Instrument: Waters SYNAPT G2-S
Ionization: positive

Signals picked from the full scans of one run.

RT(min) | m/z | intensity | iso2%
3.18 | 419.133 | 1.6e4 | -
3.18 | 123.044 | 1.4e4 | -
3.18 | 457.085 | 1.0e4 | -
3.18 | 309.110 | 8.4e3 | -
3.22 | 372.238 | 1.0e4 | -
3.23 | 278.136 | 5.5e4 | -
3.23 | 238.144 | 2.3e4 | -
3.23 | 156.066 | 1.9e4 | -
3.23 | 163.112 | 1.3e4 | -
3.23 | 260.126 | 8.4e3 | -
3.36 | 239.139 | 1.3e4 | -
3.50 | 216.138 | 5.3e4 | -
3.50 | 150.091 | 1.2e4 | -
3.50 | 201.115 | 9.8e3 | -
3.53 | 245.095 | 2.1e4 | 5
3.74 | 303.131 | 1.3e4 | 2
3.75 | 270.170 | 7.4e4 | -
3.75 | 252.160 | 4.8e4 | -
3.75 | 292.152 | 4.2e4 | -
3.75 | 177.128 | 1.3e4 | -
3.87 | 541.783 | 9.8e4 | -
4.07 | 397.183 | 1.3e4 | -
4.07 | 195.138 | 9.0e3 | -
4.08 | 639.316 | 1.1e4 | -
4.44 | 299.055 | 9.2e3 | 3
4.51 | 255.065 | 2.8e4 | 4
4.54 | 627.655 | 3.0e4 | -
4.54 | 940.982 | 1.1e4 | -
4.62 | 702.343 | 1.1e4 | -
4.96 | 626.504 | 8.8e3 | -
4.98 | 782.879 | 2.7e4 | -
4.98 | 782.628 | 1.8e4 | -
5.14 | 225.110 | 1.8e4 | -
5.14 | 443.195 | 8.7e3 | 6
5.19 | 622.079 | 9.7e3 | -
5.26 | 699.350 | 4.0e4 | -
5.26 | 699.149 | 3.7e4 | -
5.26 | 699.550 | 3.1e4 | -
5.26 | 698.949 | 2.1e4 | -
5.26 | 873.687 | 2.0e4 | -
5.26 | 873.937 | 1.8e4 | -
5.26 | 699.751 | 1.7e4 | -
5.26 | 873.434 | 1.0e4 | -
5.35 | 251.162 | 6.8e4 | -
5.35 | 764.870 | 5.9e4 | -
5.43 | 774.754 | 1.1e4 | -
5.44 | 259.097 | 2.0e5 | -
5.44 | 684.896 | 6.0e4 | -
5.44 | 456.933 | 5.0e4 | -
5.44 | 435.128 | 4.7e4 | -
5.44 | 149.060 | 3.4e4 | -
5.44 | 457.110 | 1.0e4 | -
5.44 | 165.055 | 8.3e3 | -
5.48 | 298.201 | 4.9e4 | -
5.51 | 705.381 | 2.8e4 | 6
5.53 | 892.425 | 6.1e4 | -
5.53 | 1189.567 | 3.9e4 | -
5.53 | 1189.233 | 3.7e4 | -
5.53 | 1189.901 | 2.9e4 | -
5.53 | 785.837 | 2.0e4 | -
5.53 | 860.414 | 1.7e4 | -
5.53 | 605.311 | 1.6e4 | -
5.53 | 374.253 | 1.5e4 | -
5.53 | 1146.218 | 1.4e4 | -
5.56 | 634.847 | 1.9e4 | -
5.62 | 842.435 | 2.8e5 | -
5.62 | 623.854 | 5.3e4 | -
5.62 | 855.419 | 1.3e4 | -
5.70 | 395.203 | 1.2e4 | -
5.70 | 344.152 | 8.5e3 | -
5.75 | 1005.175 | 3.1e4 | -
5.75 | 279.156 | 8.4e3 | -
5.76 | 754.131 | 3.8e4 | -
5.76 | 754.382 | 3.4e4 | -
5.76 | 1005.511 | 2.6e4 | -
5.76 | 753.881 | 2.2e4 | -
5.83 | 1097.666 | 1.4e5 | -
5.83 | 1097.725 | 1.3e5 | -
5.83 | 1097.902 | 9.8e4 | -
5.83 | 1097.961 | 7.5e4 | -
5.83 | 933.316 | 4.0e4 | -
5.83 | 933.215 | 3.7e4 | -
5.83 | 933.266 | 3.5e4 | -
5.83 | 933.066 | 3.0e4 | -
5.83 | 933.366 | 2.9e4 | -
5.83 | 982.015 | 2.9e4 | -
5.83 | 1090.250 | 2.7e4 | -
5.83 | 1090.134 | 2.6e4 | -
5.83 | 1029.571 | 2.6e4 | -
5.83 | 933.417 | 2.4e4 | -
5.83 | 1158.267 | 2.4e4 | -
5.83 | 933.015 | 2.1e4 | -
5.83 | 1029.629 | 2.1e4 | -
5.83 | 1168.579 | 1.9e4 | -
5.83 | 975.436 | 1.6e4 | -
5.83 | 975.540 | 1.4e4 | -
5.83 | 1038.683 | 1.3e4 | -
5.83 | 982.702 | 1.2e4 | -
5.85 | 1097.780 | 3.7e5 | -
5.85 | 1097.841 | 3.7e5 | -
5.85 | 1166.205 | 3.5e5 | -
5.85 | 1097.546 | 3.5e5 | -
5.85 | 1036.736 | 3.4e5 | -
5.85 | 1166.333 | 3.1e5 | -
5.85 | 1166.144 | 3.0e5 | -
5.85 | 1036.628 | 2.8e5 | -
5.85 | 1166.395 | 2.7e5 | -
5.85 | 982.278 | 2.7e5 | -
5.85 | 1036.682 | 2.7e5 | -
5.85 | 982.382 | 2.6e5 | -
5.85 | 1097.606 | 2.5e5 | -
5.85 | 1166.268 | 2.4e5 | -
5.85 | 1036.961 | 2.3e5 | 8
5.85 | 1166.083 | 2.3e5 | -
5.85 | 1037.073 | 2.2e5 | -
5.85 | 982.119 | 2.2e5 | -
5.85 | 1100.552 | 2.1e5 | -
5.85 | 1166.018 | 2.1e5 | -
5.85 | 982.330 | 2.1e5 | -
5.85 | 982.171 | 2.1e5 | -
5.85 | 1037.019 | 2.1e5 | -
5.85 | 982.225 | 2.0e5 | -
5.85 | 1097.488 | 1.9e5 | -
5.85 | 1090.083 | 1.9e5 | -
5.85 | 1040.301 | 1.8e5 | -
5.85 | 1097.431 | 1.7e5 | -
5.85 | 933.173 | 1.7e5 | -
5.85 | 982.435 | 1.6e5 | -
5.85 | 1039.456 | 1.6e5 | -
5.85 | 982.492 | 1.6e5 | -
5.85 | 1098.077 | 1.6e5 | -
5.85 | 1090.202 | 1.5e5 | -
5.85 | 1036.572 | 1.5e5 | -
5.85 | 1100.368 | 1.5e5 | -
5.85 | 1100.486 | 1.4e5 | -
5.85 | 984.693 | 1.3e5 | -
5.85 | 1036.459 | 1.3e5 | -
5.85 | 1036.514 | 1.3e5 | -
5.85 | 1039.295 | 1.3e5 | -
5.85 | 1166.653 | 1.2e5 | -
5.85 | 1098.203 | 1.1e5 | -
5.85 | 1100.310 | 1.1e5 | -
5.85 | 982.068 | 1.1e5 | -
5.85 | 1165.957 | 1.0e5 | -
5.85 | 933.109 | 9.8e4 | -
5.85 | 1100.428 | 9.7e4 | -
5.85 | 1168.699 | 9.7e4 | -
5.85 | 984.804 | 9.6e4 | -
5.85 | 1099.843 | 9.3e4 | -
5.85 | 1158.017 | 9.2e4 | -
5.85 | 1158.077 | 8.7e4 | -
5.85 | 982.601 | 8.6e4 | -
5.85 | 1158.327 | 8.2e4 | -
5.85 | 1101.017 | 7.9e4 | -
5.85 | 1165.893 | 7.8e4 | -
5.85 | 982.544 | 7.8e4 | -
5.85 | 1158.389 | 7.7e4 | -
5.85 | 932.971 | 7.7e4 | -
5.85 | 1100.192 | 7.5e4 | -
5.85 | 1098.133 | 7.5e4 | -
5.85 | 1100.077 | 7.3e4 | -
5.85 | 1090.013 | 7.3e4 | -
5.85 | 1096.726 | 7.2e4 | -
5.85 | 1165.824 | 7.1e4 | -
5.85 | 1038.734 | 7.1e4 | -
5.85 | 1099.773 | 6.7e4 | -
5.85 | 1100.132 | 6.6e4 | -
5.85 | 985.018 | 6.5e4 | -
5.85 | 935.461 | 6.5e4 | -
5.85 | 1038.854 | 6.4e4 | -
5.85 | 888.868 | 6.4e4 | -
5.85 | 1090.305 | 6.3e4 | -
5.85 | 1020.895 | 6.3e4 | -
5.85 | 1168.896 | 6.1e4 | -
5.85 | 1157.956 | 5.9e4 | -
5.85 | 1039.019 | 5.8e4 | -
5.85 | 1081.068 | 5.7e4 | -
5.85 | 1080.892 | 5.6e4 | -
5.85 | 1148.383 | 5.5e4 | -
5.85 | 1168.519 | 5.4e4 | -
5.85 | 1100.248 | 5.4e4 | -
5.85 | 1039.072 | 5.1e4 | -
5.85 | 935.564 | 5.0e4 | -
5.85 | 1089.954 | 5.0e4 | -
5.85 | 1168.765 | 4.8e4 | -
5.85 | 1168.836 | 4.7e4 | -
5.85 | 1029.793 | 4.7e4 | -
5.85 | 1080.949 | 4.6e4 | -
5.85 | 933.516 | 4.5e4 | -
5.85 | 935.615 | 4.3e4 | -
5.85 | 1037.298 | 4.2e4 | -
5.85 | 984.493 | 4.0e4 | -
5.85 | 1092.899 | 3.7e4 | -
5.85 | 1032.352 | 3.6e4 | -
5.85 | 1038.462 | 3.4e4 | -
5.85 | 1037.908 | 3.4e4 | -
5.85 | 1032.179 | 3.1e4 | -
5.85 | 1037.348 | 3.0e4 | -
5.85 | 975.233 | 3.0e4 | -
5.85 | 984.062 | 3.0e4 | -
5.85 | 1177.385 | 3.0e4 | -
5.85 | 1108.070 | 2.9e4 | -
5.85 | 984.175 | 2.8e4 | -
5.87 | 1040.128 | 1.0e5 | -
5.87 | 985.752 | 9.0e4 | -
5.87 | 936.216 | 3.3e4 | -
5.87 | 1100.018 | 2.0e4 | -
5.87 | 1099.961 | 1.9e4 | -
5.87 | 935.414 | 1.6e4 | -
5.87 | 1168.644 | 1.5e4 | -
5.87 | 1099.720 | 1.2e4 | -
5.87 | 1168.456 | 1.1e4 | -
5.87 | 935.265 | 1.1e4 | -
5.87 | 984.120 | 9.0e3 | -
5.87 | 983.966 | 8.6e3 | -
5.88 | 1039.794 | 3.3e4 | -
5.88 | 984.593 | 2.9e4 | -
5.88 | 935.514 | 1.9e4 | -
5.88 | 984.541 | 1.8e4 | -
5.88 | 891.203 | 1.2e4 | -
5.88 | 935.966 | 1.0e4 | -
5.88 | 891.107 | 8.3e3 | -
5.90 | 1039.572 | 9.2e4 | -
5.90 | 1039.516 | 8.6e4 | -
5.90 | 1100.782 | 7.4e4 | -
5.90 | 1169.329 | 7.3e4 | -
5.90 | 1100.663 | 6.9e4 | -
5.90 | 1100.722 | 6.3e4 | -
5.90 | 1039.404 | 6.0e4 | -
5.90 | 1169.456 | 5.7e4 | -
5.90 | 1169.582 | 5.4e4 | -
5.90 | 1100.841 | 4.4e4 | -
5.90 | 984.854 | 4.4e4 | -
5.90 | 935.663 | 2.3e4 | -
5.90 | 985.225 | 1.5e4 | -
5.90 | 1093.073 | 1.5e4 | -
5.90 | 1032.402 | 1.3e4 | -
5.90 | 1032.513 | 1.2e4 | -
5.90 | 1161.079 | 1.1e4 | -
5.90 | 1084.539 | 1.0e4 | -
5.90 | 1024.454 | 1.0e4 | -
5.90 | 1024.343 | 1.0e4 | -
5.90 | 1032.126 | 9.5e3 | -
5.90 | 977.908 | 9.4e3 | -
5.90 | 1093.308 | 9.1e3 | -
5.90 | 1024.398 | 9.0e3 | -
5.90 | 978.171 | 8.7e3 | -
5.90 | 977.958 | 8.6e3 | -
5.92 | 1040.628 | 5.3e4 | -
5.92 | 1101.841 | 5.1e4 | -
5.92 | 985.805 | 4.6e4 | -
5.92 | 1040.683 | 4.5e4 | -
5.92 | 1101.960 | 3.5e4 | -
5.92 | 985.066 | 2.8e4 | -
5.92 | 986.017 | 2.6e4 | -
5.92 | 1039.850 | 2.5e4 | -
5.92 | 935.814 | 2.0e4 | -
5.92 | 1092.955 | 1.9e4 | -
5.92 | 936.715 | 1.6e4 | -
5.92 | 936.766 | 1.4e4 | -
5.92 | 978.908 | 1.2e4 | -
5.92 | 1092.720 | 1.0e4 | -
5.92 | 1024.508 | 1.0e4 | -
5.92 | 978.064 | 9.9e3 | -
5.92 | 1102.253 | 9.3e3 | -
5.95 | 936.665 | 2.3e4 | -
5.95 | 1040.906 | 1.9e4 | -
5.95 | 1166.767 | 1.7e4 | -
5.95 | 1161.513 | 9.6e3 | -
5.98 | 1169.273 | 1.9e5 | -
5.98 | 1040.463 | 1.9e5 | -
5.98 | 1101.427 | 1.8e5 | -
5.98 | 1039.627 | 1.6e5 | -
5.98 | 1170.330 | 1.4e5 | -
5.98 | 1100.602 | 1.3e5 | -
5.98 | 1101.722 | 1.0e5 | -
5.98 | 1170.706 | 1.0e5 | -
5.98 | 1170.147 | 9.6e4 | -
5.98 | 984.906 | 9.2e4 | -
5.98 | 1039.680 | 8.7e4 | -
5.98 | 1170.519 | 8.0e4 | -
5.98 | 1040.738 | 7.9e4 | -
5.98 | 1098.248 | 7.4e4 | -
5.98 | 1040.795 | 6.7e4 | -
5.98 | 1098.134 | 6.6e4 | -
5.98 | 1098.434 | 5.7e4 | -
5.98 | 935.716 | 5.7e4 | -
5.98 | 985.961 | 5.4e4 | -
5.98 | 1023.735 | 5.1e4 | -
5.98 | 985.119 | 4.7e4 | -
5.98 | 1100.959 | 4.6e4 | -
5.98 | 1083.766 | 4.3e4 | -
5.98 | 1161.261 | 4.2e4 | -
5.98 | 1151.503 | 3.9e4 | -
5.98 | 1160.962 | 3.6e4 | -
5.98 | 1090.070 | 3.5e4 | -
5.98 | 1152.826 | 3.4e4 | -
5.98 | 1099.899 | 3.2e4 | -
5.98 | 1093.783 | 3.1e4 | -
5.98 | 1083.711 | 3.0e4 | -
5.98 | 982.756 | 2.9e4 | -
5.98 | 1099.661 | 2.8e4 | -
5.98 | 1098.306 | 2.5e4 | -
5.98 | 1168.137 | 2.5e4 | -
5.98 | 1162.201 | 2.2e4 | -
5.98 | 1032.636 | 2.0e4 | -
6.00 | 1101.545 | 1.6e5 | -
6.00 | 1170.458 | 1.4e5 | -
6.00 | 1169.393 | 1.2e5 | -
6.00 | 1097.703 | 1.1e5 | -
6.00 | 1170.075 | 9.7e4 | -
6.00 | 1170.771 | 8.7e4 | -
6.00 | 1166.587 | 7.5e4 | -
6.00 | 1101.898 | 7.2e4 | -
6.00 | 1169.012 | 6.9e4 | -
6.00 | 1170.643 | 6.0e4 | -
6.00 | 1162.017 | 5.7e4 | -
6.00 | 1170.835 | 5.1e4 | -
6.00 | 1166.017 | 4.9e4 | -
6.00 | 1169.707 | 4.0e4 | -
6.00 | 1166.314 | 3.9e4 | -
6.00 | 1102.016 | 3.9e4 | -
6.00 | 1151.757 | 3.8e4 | -
6.00 | 1162.083 | 3.6e4 | -
6.00 | 1168.838 | 3.5e4 | -
6.00 | 1162.455 | 3.3e4 | -
6.00 | 1083.829 | 3.1e4 | -
6.00 | 1152.380 | 3.0e4 | -
6.00 | 1152.449 | 2.7e4 | -
6.00 | 1083.898 | 2.6e4 | -
6.00 | 1168.397 | 2.2e4 | -
6.02 | 1166.697 | 6.1e4 | -
6.02 | 1093.964 | 5.2e4 | -
6.02 | 1098.380 | 2.3e4 | -
6.03 | 1094.428 | 2.5e4 | -
6.07 | 1169.081 | 6.5e4 | -
6.07 | 984.623 | 4.0e4 | -
6.07 | 1033.179 | 2.9e4 | -
6.07 | 1169.946 | 2.4e4 | -
6.08 | 1181.971 | 5.6e4 | -
6.08 | 1181.523 | 4.9e4 | -
6.08 | 1112.491 | 3.5e4 | -
6.10 | 1181.899 | 6.7e4 | -
6.10 | 1112.192 | 6.3e4 | -
6.10 | 1050.691 | 5.0e4 | -
6.10 | 1101.254 | 4.0e4 | -
6.10 | 1100.766 | 3.5e4 | -
6.10 | 1035.592 | 2.8e4 | -
6.12 | 1050.567 | 7.7e4 | -
6.12 | 1112.376 | 5.0e4 | -
6.14 | 1181.624 | 4.0e4 | -
6.14 | 1112.542 | 3.2e4 | -
6.19 | 1040.190 | 2.3e4 | -
6.19 | 1170.258 | 1.9e4 | -
6.19 | 1100.479 | 1.7e4 | -
6.19 | 1100.651 | 1.0e4 | -
6.22 | 1166.205 | 2.2e4 | -
6.22 | 1166.135 | 1.6e4 | -
6.22 | 1170.186 | 1.4e4 | -
6.22 | 1039.284 | 1.0e4 | -
6.22 | 1166.269 | 9.4e3 | -
6.23 | 1097.607 | 2.0e4 | -
6.23 | 1170.070 | 8.6e3 | -
6.25 | 1101.380 | 3.3e4 | -
6.27 | 218.154 | 1.6e4 | -
6.30 | 1170.581 | 1.9e4 | -
6.30 | 1050.518 | 1.8e4 | -
6.30 | 1170.451 | 1.5e4 | -
6.30 | 1036.905 | 1.5e4 | -
6.30 | 1166.132 | 9.9e3 | -
6.30 | 1170.768 | 8.9e3 | -
6.32 | 1170.148 | 2.4e4 | -
6.32 | 1169.200 | 1.0e4 | -
6.32 | 1166.323 | 8.2e3 | -
6.34 | 1170.394 | 2.4e4 | -
6.34 | 1112.138 | 1.4e4 | -
6.34 | 1101.246 | 1.3e4 | -
6.34 | 1170.011 | 1.0e4 | -
6.34 | 1097.895 | 9.8e3 | -
6.35 | 1097.772 | 2.7e4 | -
6.35 | 1101.593 | 2.3e4 | -
6.35 | 1101.361 | 2.3e4 | -
6.35 | 1101.541 | 1.3e4 | -
6.35 | 1101.071 | 1.3e4 | -
6.35 | 1097.540 | 8.5e3 | -
6.37 | 1040.344 | 3.9e4 | -
6.37 | 1040.405 | 2.9e4 | -
6.37 | 1097.669 | 1.5e4 | -
6.39 | 1040.457 | 2.4e4 | -
6.39 | 1097.952 | 2.0e4 | -
6.39 | 1100.409 | 1.7e4 | -
6.39 | 1040.527 | 1.0e4 | -
6.42 | 1039.456 | 2.3e4 | -
6.44 | 1101.302 | 1.6e4 | -
6.44 | 1101.134 | 1.0e4 | -
6.44 | 1112.438 | 1.0e4 | -
6.44 | 984.857 | 9.2e3 | -
6.46 | 1112.375 | 1.1e4 | -
6.48 | 1040.740 | 1.5e4 | -
6.50 | 1097.600 | 2.2e4 | -
